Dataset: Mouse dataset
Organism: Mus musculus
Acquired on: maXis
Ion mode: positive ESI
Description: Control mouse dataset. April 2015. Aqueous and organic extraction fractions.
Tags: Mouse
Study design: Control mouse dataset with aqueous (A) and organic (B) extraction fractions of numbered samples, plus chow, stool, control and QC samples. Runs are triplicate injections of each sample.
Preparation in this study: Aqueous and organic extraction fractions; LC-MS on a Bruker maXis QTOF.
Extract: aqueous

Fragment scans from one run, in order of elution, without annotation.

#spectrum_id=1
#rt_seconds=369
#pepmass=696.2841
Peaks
119.054 [252]
136.077 [680]
159.092 [260]
215.140 [339]
233.127 [301]
243.137 [384]
261.123 [288]
414.667 [322]
437.180 [267]
441.674 [237]
450.190 [282]
450.690 [412]
486.182 [576]
486.687 [416]
515.700 [328]
516.713 [228]
530.201 [233]
554.246 [258]
651.754 [323]
660.769 [326]
661.277 [260]
696.290 [999]
$$$$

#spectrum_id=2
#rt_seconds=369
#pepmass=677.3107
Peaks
104.053 [439]
120.079 [199]
136.075 [465]
159.091 [999]
173.090 [240]
185.130 [188]
216.112 [172]
221.095 [400]
222.099 [182]
235.106 [180]
244.106 [413]
298.139 [169]
301.116 [225]
329.160 [354]
349.147 [183]
357.152 [317]
358.150 [239]
393.186 [174]
471.198 [369]
542.238 [670]
543.237 [305]
572.249 [191]
$$$$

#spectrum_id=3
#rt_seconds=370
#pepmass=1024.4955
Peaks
181.093 [468]
212.103 [297]
256.129 [486]
295.134 [414]
337.254 [346]
412.288 [387]
419.192 [272]
436.221 [410]
442.276 [311]
462.263 [999]
463.269 [348]
488.287 [309]
502.253 [292]
510.347 [270]
535.285 [618]
536.297 [379]
542.250 [447]
554.245 [391]
555.251 [299]
556.255 [276]
560.262 [645]
897.449 [297]
$$$$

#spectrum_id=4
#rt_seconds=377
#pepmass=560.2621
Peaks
110.072 [120]
120.079 [133]
219.131 [141]
235.110 [175]
244.172 [124]
253.188 [133]
296.239 [156]
317.223 [116]
337.254 [116]
338.251 [119]
425.218 [123]
463.242 [140]
504.210 [226]
505.206 [173]
506.222 [434]
507.222 [140]
508.250 [157]
522.271 [133]
524.244 [211]
526.243 [178]
558.242 [317]
560.262 [999]
$$$$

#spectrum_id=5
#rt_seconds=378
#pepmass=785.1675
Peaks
110.072 [604]
120.080 [393]
129.103 [477]
136.076 [703]
175.120 [303]
200.139 [303]
215.139 [306]
240.132 [306]
245.127 [330]
310.206 [296]
312.123 [306]
337.246 [350]
362.153 [281]
375.210 [713]
376.217 [338]
377.225 [532]
426.236 [306]
433.241 [278]
456.251 [360]
462.266 [999]
482.264 [316]
623.008 [395]
$$$$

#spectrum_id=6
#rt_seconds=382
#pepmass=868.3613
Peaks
104.055 [92]
120.080 [106]
129.102 [65]
155.116 [73]
173.128 [999]
174.130 [110]
201.122 [657]
202.125 [94]
247.076 [77]
332.168 [82]
351.117 [68]
362.098 [116]
378.137 [68]
449.167 [68]
452.162 [96]
567.193 [100]
569.175 [67]
680.273 [127]
681.288 [101]
768.302 [69]
827.348 [167]
868.368 [90]
$$$$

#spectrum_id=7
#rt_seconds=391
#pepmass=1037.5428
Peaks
129.100 [208]
464.281 [999]
465.285 [562]
482.297 [184]
486.263 [216]
500.298 [193]
502.233 [387]
504.269 [218]
520.271 [200]
522.282 [283]
538.261 [379]
539.267 [298]
965.513 [883]
966.508 [410]
967.498 [444]
983.501 [231]
1001.535 [192]
1002.530 [328]
1019.534 [290]
1020.540 [244]
1021.523 [210]
1037.557 [420]
$$$$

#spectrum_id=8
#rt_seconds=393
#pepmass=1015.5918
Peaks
101.069 [123]
188.110 [104]
201.125 [161]
211.143 [101]
337.254 [280]
462.266 [999]
463.266 [310]
464.280 [930]
465.288 [417]
480.279 [442]
482.289 [371]
483.298 [190]
498.283 [378]
499.285 [184]
500.299 [282]
501.310 [176]
502.287 [110]
516.298 [115]
520.274 [101]
532.259 [106]
544.272 [127]
774.454 [123]
$$$$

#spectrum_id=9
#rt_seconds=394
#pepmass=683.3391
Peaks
120.078 [204]
129.102 [207]
277.135 [120]
384.130 [120]
404.085 [117]
431.269 [139]
478.177 [123]
478.713 [126]
486.252 [158]
507.307 [999]
508.312 [238]
509.944 [115]
525.319 [174]
538.249 [169]
539.240 [124]
554.253 [124]
575.669 [118]
611.355 [123]
622.029 [461]
623.036 [142]
623.218 [131]
683.342 [385]
$$$$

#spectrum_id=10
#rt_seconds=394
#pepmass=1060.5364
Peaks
120.082 [453]
187.105 [320]
197.125 [297]
209.145 [361]
215.186 [285]
216.086 [326]
219.145 [288]
462.252 [485]
464.283 [999]
486.262 [379]
522.280 [379]
538.260 [279]
554.249 [309]
555.248 [294]
560.264 [582]
601.322 [470]
661.359 [317]
811.464 [282]
856.360 [297]
856.402 [358]
924.500 [306]
1058.504 [315]
$$$$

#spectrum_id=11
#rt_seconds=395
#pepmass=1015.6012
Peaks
120.080 [261]
129.100 [254]
211.142 [188]
302.129 [132]
337.252 [131]
397.273 [131]
462.263 [596]
463.270 [365]
464.279 [999]
465.283 [124]
466.281 [137]
480.270 [348]
482.292 [228]
498.286 [333]
500.302 [186]
516.297 [114]
538.244 [115]
556.248 [113]
671.130 [115]
848.063 [147]
877.478 [117]
1012.248 [143]
$$$$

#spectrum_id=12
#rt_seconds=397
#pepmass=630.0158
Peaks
120.082 [190]
136.075 [139]
186.130 [100]
249.127 [101]
281.156 [165]
346.177 [164]
383.201 [95]
388.726 [121]
521.315 [95]
538.251 [999]
539.255 [474]
540.248 [120]
540.774 [118]
541.269 [120]
544.270 [107]
556.262 [296]
566.309 [106]
582.287 [109]
594.301 [367]
595.298 [171]
598.287 [109]
610.253 [125]
$$$$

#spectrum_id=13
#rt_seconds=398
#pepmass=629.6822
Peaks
120.080 [108]
129.101 [130]
147.116 [89]
183.147 [87]
187.115 [86]
195.081 [80]
199.110 [83]
243.184 [79]
260.191 [85]
346.180 [149]
355.192 [81]
455.313 [105]
520.240 [85]
536.223 [111]
538.250 [999]
539.253 [290]
540.256 [200]
544.260 [80]
556.259 [178]
594.299 [230]
595.306 [129]
623.359 [85]
$$$$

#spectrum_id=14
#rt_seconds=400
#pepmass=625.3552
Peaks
271.208 [50]
289.215 [60]
290.929 [39]
331.952 [34]
333.944 [34]
393.280 [32]
393.968 [74]
413.980 [32]
415.987 [37]
455.988 [33]
475.987 [75]
476.990 [37]
477.997 [68]
538.255 [58]
539.247 [35]
540.003 [125]
541.005 [49]
556.256 [35]
558.015 [55]
559.033 [40]
622.027 [999]
623.032 [466]
$$$$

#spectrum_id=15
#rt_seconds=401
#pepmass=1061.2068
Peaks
120.080 [810]
175.119 [444]
244.091 [311]
299.173 [370]
303.177 [759]
395.226 [358]
404.224 [999]
412.257 [482]
431.192 [336]
544.273 [293]
560.257 [395]
604.300 [305]
645.364 [476]
704.389 [283]
773.414 [482]
774.426 [299]
814.368 [281]
879.430 [328]
886.503 [334]
958.469 [279]
1015.552 [547]
1049.568 [277]
$$$$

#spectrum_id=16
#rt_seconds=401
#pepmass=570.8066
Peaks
120.081 [999]
121.083 [121]
130.085 [177]
147.113 [97]
174.054 [190]
185.165 [213]
214.115 [275]
233.166 [253]
260.195 [102]
261.159 [130]
283.140 [127]
301.152 [178]
321.126 [237]
331.144 [165]
349.146 [122]
396.217 [136]
407.274 [135]
434.212 [133]
462.229 [107]
516.190 [160]
543.287 [99]
550.223 [107]
$$$$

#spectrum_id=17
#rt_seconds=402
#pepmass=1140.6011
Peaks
120.081 [354]
136.073 [120]
185.160 [119]
321.125 [400]
434.213 [361]
435.209 [184]
449.219 [128]
489.203 [111]
527.490 [111]
533.277 [132]
544.281 [119]
560.258 [118]
608.330 [157]
609.355 [111]
647.317 [172]
682.895 [120]
707.412 [146]
718.531 [115]
770.862 [114]
1069.841 [115]
1075.473 [146]
1140.609 [999]
$$$$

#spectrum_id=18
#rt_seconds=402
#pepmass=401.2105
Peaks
122.063 [156]
129.063 [104]
133.977 [91]
136.017 [91]
138.034 [98]
154.025 [110]
222.184 [999]
223.180 [117]
237.162 [153]
239.143 [194]
242.049 [97]
262.177 [163]
272.096 [107]
275.124 [101]
280.169 [633]
290.132 [121]
308.166 [384]
315.672 [96]
317.173 [132]
319.181 [104]
366.202 [97]
391.656 [94]
$$$$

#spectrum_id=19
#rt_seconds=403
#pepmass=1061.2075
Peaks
120.079 [485]
129.101 [478]
136.078 [420]
175.118 [745]
186.087 [390]
243.140 [540]
299.170 [461]
303.180 [999]
304.186 [318]
330.143 [392]
367.226 [429]
404.224 [480]
517.304 [339]
518.306 [337]
524.266 [422]
560.268 [355]
645.365 [588]
773.428 [791]
809.384 [390]
886.517 [607]
1049.579 [358]
1059.525 [431]
$$$$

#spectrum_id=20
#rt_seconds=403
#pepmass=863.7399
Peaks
104.052 [323]
120.082 [776]
129.102 [495]
136.074 [283]
157.131 [325]
159.089 [389]
171.075 [703]
175.089 [314]
185.100 [377]
187.107 [266]
219.079 [999]
228.122 [358]
247.071 [364]
316.096 [283]
373.122 [258]
492.173 [254]
538.250 [270]
645.348 [508]
737.781 [377]
743.348 [256]
744.416 [366]
815.449 [410]
$$$$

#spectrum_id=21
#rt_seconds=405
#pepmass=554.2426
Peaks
85.873 [59]
148.010 [70]
166.092 [85]
167.053 [59]
179.047 [101]
251.112 [64]
280.065 [78]
288.923 [59]
386.036 [68]
419.675 [60]
437.288 [62]
511.304 [82]
518.208 [69]
519.213 [113]
520.244 [67]
536.235 [181]
537.246 [102]
538.243 [203]
538.462 [74]
539.259 [95]
552.022 [66]
554.245 [999]
$$$$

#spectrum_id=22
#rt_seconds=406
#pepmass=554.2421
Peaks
170.141 [56]
200.134 [81]
253.106 [57]
384.692 [57]
413.189 [55]
421.667 [58]
434.249 [55]
452.178 [59]
473.393 [57]
474.737 [70]
475.324 [64]
481.761 [57]
498.291 [58]
502.299 [58]
518.207 [86]
519.216 [61]
520.310 [58]
524.906 [62]
536.233 [166]
538.250 [114]
542.306 [55]
554.245 [999]
$$$$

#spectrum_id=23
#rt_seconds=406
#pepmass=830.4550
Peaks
110.072 [370]
120.077 [342]
129.101 [823]
157.132 [269]
159.074 [391]
169.095 [285]
185.163 [308]
215.137 [292]
230.112 [999]
233.129 [466]
240.136 [352]
284.161 [287]
300.125 [274]
315.197 [598]
329.188 [287]
343.194 [334]
399.249 [290]
528.249 [282]
543.280 [378]
557.293 [305]
558.297 [300]
558.328 [344]
$$$$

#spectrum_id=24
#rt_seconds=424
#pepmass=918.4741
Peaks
110.068 [235]
120.080 [504]
129.102 [496]
136.074 [353]
159.089 [260]
185.122 [227]
215.065 [307]
215.140 [202]
228.136 [209]
232.096 [306]
242.150 [217]
244.093 [268]
299.173 [205]
343.123 [342]
414.161 [999]
415.157 [260]
464.282 [222]
527.249 [242]
531.190 [200]
753.373 [199]
782.403 [353]
838.429 [205]
$$$$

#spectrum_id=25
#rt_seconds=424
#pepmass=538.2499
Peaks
124.077 [106]
137.058 [113]
148.008 [147]
159.111 [177]
241.904 [98]
255.208 [125]
284.207 [105]
345.259 [101]
367.254 [101]
368.877 [98]
465.257 [104]
484.253 [154]
485.246 [102]
486.214 [108]
488.310 [104]
495.252 [98]
502.242 [128]
503.240 [105]
520.248 [164]
521.239 [154]
536.222 [139]
538.249 [999]
$$$$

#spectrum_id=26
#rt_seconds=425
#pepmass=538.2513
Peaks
137.061 [109]
148.004 [152]
168.042 [113]
179.056 [98]
184.076 [181]
299.140 [104]
337.252 [118]
348.124 [133]
351.124 [138]
383.337 [106]
413.250 [175]
414.323 [106]
417.790 [104]
476.235 [161]
491.734 [100]
502.232 [355]
503.247 [130]
511.209 [112]
520.235 [290]
521.252 [123]
536.245 [164]
538.251 [999]
$$$$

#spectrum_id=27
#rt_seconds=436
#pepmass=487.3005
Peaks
151.062 [98]
173.129 [126]
189.167 [93]
232.136 [102]
243.122 [98]
244.190 [95]
256.932 [107]
258.047 [96]
265.096 [105]
300.150 [95]
339.111 [112]
386.267 [93]
390.070 [99]
417.692 [105]
421.266 [93]
424.073 [99]
425.291 [117]
443.311 [999]
450.206 [95]
461.315 [181]
471.311 [142]
487.302 [302]
$$$$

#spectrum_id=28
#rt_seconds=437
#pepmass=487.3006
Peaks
129.099 [195]
162.114 [186]
190.165 [120]
197.113 [120]
243.159 [125]
275.980 [123]
278.073 [156]
285.117 [120]
287.896 [127]
341.278 [173]
347.663 [199]
349.086 [129]
358.075 [120]
367.144 [132]
370.258 [120]
415.080 [131]
426.188 [248]
443.313 [999]
464.700 [129]
467.312 [136]
472.398 [123]
487.303 [219]
$$$$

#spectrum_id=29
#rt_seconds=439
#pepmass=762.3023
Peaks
110.071 [53]
120.077 [71]
130.065 [66]
130.999 [47]
143.116 [74]
184.070 [48]
201.128 [55]
226.153 [48]
231.122 [60]
241.138 [54]
287.139 [55]
299.137 [999]
300.142 [170]
301.149 [52]
358.177 [65]
416.237 [67]
466.757 [47]
475.168 [538]
476.171 [146]
568.927 [52]
632.162 [50]
710.742 [49]
$$$$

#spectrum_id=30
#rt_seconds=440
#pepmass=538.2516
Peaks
137.058 [214]
145.090 [136]
148.004 [183]
175.146 [148]
319.104 [140]
321.912 [140]
354.169 [138]
374.032 [136]
385.399 [138]
410.233 [134]
416.322 [155]
423.160 [138]
441.348 [146]
442.340 [208]
459.344 [148]
502.232 [311]
503.237 [241]
504.304 [187]
520.235 [262]
522.240 [140]
523.229 [136]
538.249 [999]
$$$$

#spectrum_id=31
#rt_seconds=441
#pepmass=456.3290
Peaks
95.089 [246]
107.088 [182]
109.103 [196]
119.083 [240]
121.101 [238]
131.086 [186]
135.116 [224]
149.131 [220]
157.102 [182]
161.130 [258]
173.126 [178]
181.117 [186]
185.132 [190]
187.144 [286]
199.149 [238]
201.166 [180]
219.130 [186]
245.150 [234]
277.213 [284]
420.299 [196]
439.308 [298]
456.333 [999]
$$$$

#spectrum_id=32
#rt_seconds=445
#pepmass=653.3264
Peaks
129.102 [57]
149.101 [69]
199.019 [43]
225.149 [38]
296.236 [40]
300.143 [60]
335.095 [36]
425.068 [36]
439.281 [49]
477.297 [999]
478.300 [277]
479.309 [244]
480.316 [41]
495.307 [57]
498.317 [36]
504.020 [37]
520.288 [36]
532.007 [37]
560.292 [46]
581.797 [38]
645.295 [37]
653.326 [226]
$$$$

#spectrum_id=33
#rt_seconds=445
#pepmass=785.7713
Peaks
110.074 [342]
129.102 [504]
159.114 [295]
184.070 [387]
201.085 [419]
215.098 [263]
215.136 [387]
228.168 [373]
239.146 [261]
240.134 [274]
242.153 [288]
243.128 [452]
254.146 [470]
272.160 [306]
282.144 [587]
300.157 [488]
309.122 [666]
389.233 [419]
413.237 [270]
502.332 [373]
601.399 [283]
785.767 [999]
$$$$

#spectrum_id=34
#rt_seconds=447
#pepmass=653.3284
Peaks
86.005 [161]
129.101 [465]
141.099 [233]
159.028 [136]
165.088 [150]
175.151 [146]
199.180 [165]
200.137 [138]
211.112 [144]
232.898 [140]
299.139 [196]
328.181 [179]
359.134 [157]
360.444 [140]
385.239 [148]
457.261 [142]
477.291 [999]
478.305 [301]
479.306 [455]
491.535 [138]
649.650 [146]
653.322 [679]
$$$$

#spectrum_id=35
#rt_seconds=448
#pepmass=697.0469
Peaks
115.087 [258]
143.083 [426]
175.117 [361]
184.078 [248]
185.163 [250]
201.091 [320]
215.136 [306]
242.149 [412]
243.130 [460]
249.157 [277]
268.171 [258]
317.190 [287]
342.203 [337]
355.232 [296]
406.195 [465]
478.231 [253]
484.272 [363]
488.256 [999]
489.263 [277]
559.293 [734]
613.314 [284]
672.373 [619]
$$$$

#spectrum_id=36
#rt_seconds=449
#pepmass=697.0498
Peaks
136.076 [352]
143.081 [369]
175.121 [612]
197.129 [489]
201.086 [534]
215.142 [392]
242.149 [881]
243.133 [411]
244.125 [357]
249.159 [354]
265.123 [333]
269.128 [364]
302.132 [413]
314.173 [366]
398.201 [383]
431.242 [335]
484.275 [399]
488.257 [999]
489.262 [498]
559.294 [994]
672.376 [949]
673.372 [409]
$$$$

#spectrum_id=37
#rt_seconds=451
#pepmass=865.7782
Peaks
110.073 [324]
120.082 [421]
129.104 [394]
136.074 [386]
197.125 [381]
201.125 [559]
207.110 [370]
216.098 [556]
258.104 [694]
288.202 [521]
329.179 [464]
400.219 [408]
416.261 [999]
442.228 [419]
530.281 [354]
538.277 [330]
539.781 [394]
547.298 [651]
660.378 [678]
705.347 [405]
818.431 [459]
859.470 [583]
$$$$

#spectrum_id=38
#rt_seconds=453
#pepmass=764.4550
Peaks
110.065 [163]
159.090 [301]
185.092 [143]
201.124 [224]
215.136 [319]
229.123 [163]
231.097 [180]
231.119 [178]
277.152 [209]
299.135 [999]
300.140 [317]
301.145 [149]
312.154 [198]
330.164 [205]
435.228 [147]
475.167 [455]
476.170 [433]
478.017 [156]
588.286 [145]
616.365 [209]
701.293 [163]
729.450 [198]
$$$$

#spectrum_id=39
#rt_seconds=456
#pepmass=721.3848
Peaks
120.080 [326]
136.080 [198]
157.135 [999]
175.115 [300]
185.129 [266]
188.104 [249]
200.134 [269]
201.122 [209]
213.089 [218]
229.116 [253]
240.142 [282]
243.135 [220]
262.123 [209]
274.188 [200]
285.120 [211]
286.100 [298]
300.150 [206]
330.127 [224]
358.158 [204]
373.217 [242]
496.272 [198]
571.056 [191]
$$$$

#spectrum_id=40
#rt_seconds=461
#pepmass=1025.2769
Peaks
120.082 [677]
121.083 [245]
136.074 [251]
146.060 [236]
185.165 [279]
191.117 [281]
207.109 [249]
211.144 [378]
219.111 [999]
227.174 [230]
229.117 [258]
235.101 [277]
283.140 [204]
301.109 [387]
332.198 [763]
333.189 [206]
414.203 [275]
429.277 [318]
431.263 [260]
432.279 [208]
501.232 [251]
513.275 [256]
$$$$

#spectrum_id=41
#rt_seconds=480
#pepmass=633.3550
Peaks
117.065 [96]
122.028 [125]
129.097 [137]
130.050 [131]
130.089 [127]
131.086 [125]
133.098 [194]
144.099 [122]
145.105 [141]
159.121 [193]
164.039 [124]
173.132 [116]
179.052 [115]
183.126 [104]
211.107 [102]
331.194 [135]
436.240 [101]
437.202 [119]
456.317 [124]
459.118 [102]
538.236 [136]
633.354 [999]
$$$$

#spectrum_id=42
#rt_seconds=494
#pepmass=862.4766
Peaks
120.082 [541]
166.086 [565]
187.077 [265]
201.121 [701]
223.106 [737]
229.118 [999]
302.131 [250]
310.138 [284]
328.186 [978]
329.193 [632]
342.208 [270]
379.158 [255]
390.201 [327]
397.168 [520]
398.189 [253]
427.253 [906]
428.267 [381]
510.258 [274]
516.290 [260]
540.337 [434]
544.268 [355]
653.421 [451]
$$$$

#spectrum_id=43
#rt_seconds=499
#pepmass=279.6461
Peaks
98.984 [183]
104.108 [422]
110.976 [166]
112.990 [386]
118.922 [195]
125.000 [454]
135.923 [171]
136.929 [483]
139.026 [168]
154.940 [184]
162.946 [351]
166.063 [237]
171.029 [155]
172.952 [138]
180.957 [349]
181.024 [348]
184.073 [999]
192.957 [170]
198.965 [253]
228.980 [153]
240.098 [439]
267.125 [130]
$$$$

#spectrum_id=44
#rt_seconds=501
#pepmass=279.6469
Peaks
98.982 [216]
104.106 [570]
110.973 [145]
112.990 [341]
118.921 [287]
125.000 [636]
128.987 [128]
136.930 [714]
154.941 [243]
162.946 [399]
166.065 [242]
166.945 [137]
167.064 [151]
180.954 [389]
181.026 [176]
184.073 [999]
192.954 [138]
199.974 [115]
210.968 [131]
228.973 [116]
239.092 [137]
240.100 [565]
$$$$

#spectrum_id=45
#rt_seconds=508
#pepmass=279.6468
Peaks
104.107 [224]
112.990 [370]
118.920 [271]
125.000 [245]
131.002 [55]
135.923 [70]
136.931 [417]
154.941 [189]
158.039 [52]
162.947 [412]
163.015 [54]
166.061 [110]
172.952 [54]
180.956 [327]
181.026 [57]
184.073 [999]
185.077 [84]
192.957 [241]
198.968 [165]
210.967 [130]
216.980 [67]
240.098 [87]
$$$$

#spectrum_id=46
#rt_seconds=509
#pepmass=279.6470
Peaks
95.089 [69]
104.106 [571]
112.991 [417]
118.921 [311]
124.999 [272]
131.002 [88]
135.924 [102]
136.931 [373]
139.031 [95]
154.941 [240]
162.946 [585]
163.013 [109]
163.955 [127]
166.063 [125]
172.950 [159]
180.958 [338]
184.073 [999]
185.076 [118]
192.956 [189]
198.966 [257]
210.967 [253]
228.978 [93]
$$$$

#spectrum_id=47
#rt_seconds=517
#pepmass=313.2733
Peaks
104.106 [438]
105.109 [125]
112.992 [273]
124.999 [228]
130.997 [124]
132.001 [171]
136.928 [422]
139.037 [197]
154.941 [235]
158.038 [189]
162.946 [140]
163.016 [128]
167.066 [116]
180.956 [270]
184.074 [999]
192.956 [306]
198.973 [155]
210.965 [244]
240.098 [198]
256.000 [239]
295.195 [151]
296.056 [198]
$$$$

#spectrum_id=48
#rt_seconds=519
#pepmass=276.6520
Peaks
104.108 [210]
112.991 [362]
118.919 [371]
124.998 [258]
136.931 [224]
149.036 [131]
154.940 [253]
162.945 [398]
166.060 [210]
173.930 [179]
177.931 [133]
180.956 [201]
184.073 [999]
198.967 [405]
208.003 [160]
210.966 [174]
212.998 [195]
216.980 [160]
226.944 [129]
241.103 [122]
244.026 [124]
256.006 [133]
$$$$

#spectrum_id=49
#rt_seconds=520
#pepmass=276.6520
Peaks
104.107 [452]
112.991 [480]
118.921 [324]
124.999 [132]
135.926 [168]
136.931 [462]
162.946 [715]
163.020 [113]
163.954 [165]
166.067 [113]
180.956 [431]
181.023 [147]
184.074 [999]
188.923 [128]
192.954 [138]
198.970 [126]
210.965 [334]
213.944 [164]
215.958 [159]
222.026 [171]
240.029 [144]
254.994 [181]
$$$$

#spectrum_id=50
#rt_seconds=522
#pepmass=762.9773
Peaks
104.107 [999]
105.109 [69]
184.072 [239]
240.098 [54]
313.273 [104]
459.246 [292]
460.251 [72]
478.328 [155]
479.330 [64]
485.777 [80]
486.276 [80]
496.339 [150]
497.337 [41]
515.312 [466]
515.812 [166]
516.318 [104]
518.320 [301]
519.323 [67]
534.285 [40]
555.176 [45]
658.276 [39]
762.978 [140]
$$$$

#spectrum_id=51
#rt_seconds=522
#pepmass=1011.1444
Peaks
104.107 [288]
184.072 [28]
459.248 [351]
460.251 [87]
496.336 [68]
510.353 [34]
515.313 [40]
515.813 [29]
518.321 [999]
519.324 [208]
520.328 [21]
762.980 [36]
763.478 [35]
1011.143 [55]
$$$$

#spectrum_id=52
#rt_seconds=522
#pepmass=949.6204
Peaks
104.107 [96]
184.073 [263]
185.077 [21]
313.271 [23]
478.329 [54]
479.328 [42]
496.339 [999]
497.342 [297]
498.344 [77]
$$$$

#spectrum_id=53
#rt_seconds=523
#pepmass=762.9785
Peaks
104.107 [999]
105.111 [109]
184.072 [232]
313.274 [127]
459.248 [461]
460.245 [109]
478.267 [46]
478.328 [167]
479.327 [72]
485.777 [106]
486.272 [53]
496.342 [215]
497.346 [86]
510.349 [52]
515.309 [475]
515.812 [259]
516.312 [110]
518.320 [400]
519.323 [167]
534.289 [51]
643.402 [45]
762.977 [192]
$$$$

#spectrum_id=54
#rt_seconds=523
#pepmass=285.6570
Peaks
104.107 [262]
112.991 [254]
118.920 [221]
124.999 [169]
130.027 [65]
131.001 [58]
136.931 [534]
154.940 [214]
162.947 [457]
166.062 [59]
172.954 [112]
180.957 [279]
184.073 [999]
192.957 [263]
198.969 [89]
210.968 [208]
216.978 [75]
224.107 [76]
228.978 [111]
236.986 [61]
240.102 [66]
244.024 [66]
$$$$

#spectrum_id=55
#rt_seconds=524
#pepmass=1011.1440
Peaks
104.107 [228]
184.072 [27]
459.248 [367]
460.250 [73]
496.339 [46]
510.353 [29]
518.320 [999]
519.324 [177]
520.327 [29]
$$$$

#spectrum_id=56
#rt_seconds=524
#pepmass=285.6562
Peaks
104.107 [403]
112.992 [441]
118.920 [286]
125.000 [218]
131.000 [123]
135.924 [120]
136.931 [702]
139.031 [91]
154.941 [160]
162.945 [673]
172.950 [210]
180.956 [331]
181.969 [126]
184.073 [999]
192.955 [448]
198.968 [187]
210.967 [183]
216.978 [86]
222.018 [109]
228.978 [154]
240.095 [93]
254.993 [98]
$$$$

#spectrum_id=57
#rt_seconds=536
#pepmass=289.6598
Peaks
104.109 [710]
112.991 [293]
118.920 [287]
125.000 [330]
130.030 [241]
136.931 [239]
154.939 [283]
162.944 [435]
170.914 [449]
179.975 [226]
180.957 [297]
184.073 [999]
192.957 [212]
198.938 [226]
198.967 [297]
199.939 [310]
214.940 [263]
236.984 [245]
237.992 [410]
240.099 [449]
255.999 [354]
256.024 [342]
$$$$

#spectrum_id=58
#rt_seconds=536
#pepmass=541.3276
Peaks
104.107 [279]
124.998 [25]
146.982 [118]
184.071 [55]
240.099 [33]
339.289 [188]
340.292 [23]
441.235 [62]
475.212 [44]
485.262 [999]
486.265 [125]
504.343 [51]
512.295 [42]
541.327 [52]
$$$$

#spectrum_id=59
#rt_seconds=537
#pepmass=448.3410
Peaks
91.054 [227]
93.068 [112]
105.071 [201]
109.100 [94]
119.084 [114]
120.089 [72]
121.103 [104]
132.084 [81]
143.089 [96]
144.100 [208]
145.100 [80]
147.115 [148]
157.046 [147]
159.117 [69]
184.070 [124]
189.125 [81]
196.999 [72]
243.223 [75]
288.143 [72]
308.140 [81]
334.076 [75]
448.339 [999]
$$$$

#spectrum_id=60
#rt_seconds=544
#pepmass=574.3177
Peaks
98.984 [54]
104.106 [241]
105.068 [88]
106.052 [82]
125.002 [50]
173.018 [52]
184.073 [999]
185.076 [71]
255.083 [85]
258.116 [97]
266.059 [51]
268.090 [54]
284.063 [58]
302.078 [105]
313.280 [88]
315.271 [52]
389.305 [173]
390.298 [91]
390.333 [57]
511.253 [59]
554.358 [49]
572.369 [278]
$$$$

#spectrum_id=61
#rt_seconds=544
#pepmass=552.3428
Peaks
95.080 [225]
104.110 [197]
117.067 [231]
135.120 [188]
136.041 [999]
145.061 [370]
175.052 [542]
176.056 [164]
184.072 [291]
185.076 [195]
186.076 [162]
193.060 [587]
262.085 [485]
280.094 [628]
302.074 [197]
313.139 [162]
357.048 [178]
365.301 [346]
366.308 [274]
445.194 [213]
463.203 [207]
509.265 [260]
$$$$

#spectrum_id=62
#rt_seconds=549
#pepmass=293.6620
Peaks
103.054 [149]
112.989 [405]
117.958 [127]
118.921 [348]
124.999 [306]
136.929 [806]
145.097 [127]
149.031 [127]
151.107 [157]
154.942 [239]
162.946 [591]
163.014 [166]
166.064 [187]
172.950 [191]
180.957 [272]
184.073 [999]
190.959 [125]
195.989 [212]
198.964 [166]
210.968 [281]
228.980 [171]
240.107 [168]
$$$$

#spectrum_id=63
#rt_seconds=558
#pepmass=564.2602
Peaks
136.931 [132]
184.073 [109]
192.956 [199]
210.968 [126]
335.087 [91]
344.095 [132]
353.104 [75]
403.217 [81]
459.217 [999]
460.216 [90]
468.226 [333]
468.725 [137]
469.221 [108]
477.227 [721]
477.734 [118]
478.233 [74]
481.230 [78]
486.243 [74]
495.239 [305]
511.742 [76]
534.252 [205]
536.259 [75]
$$$$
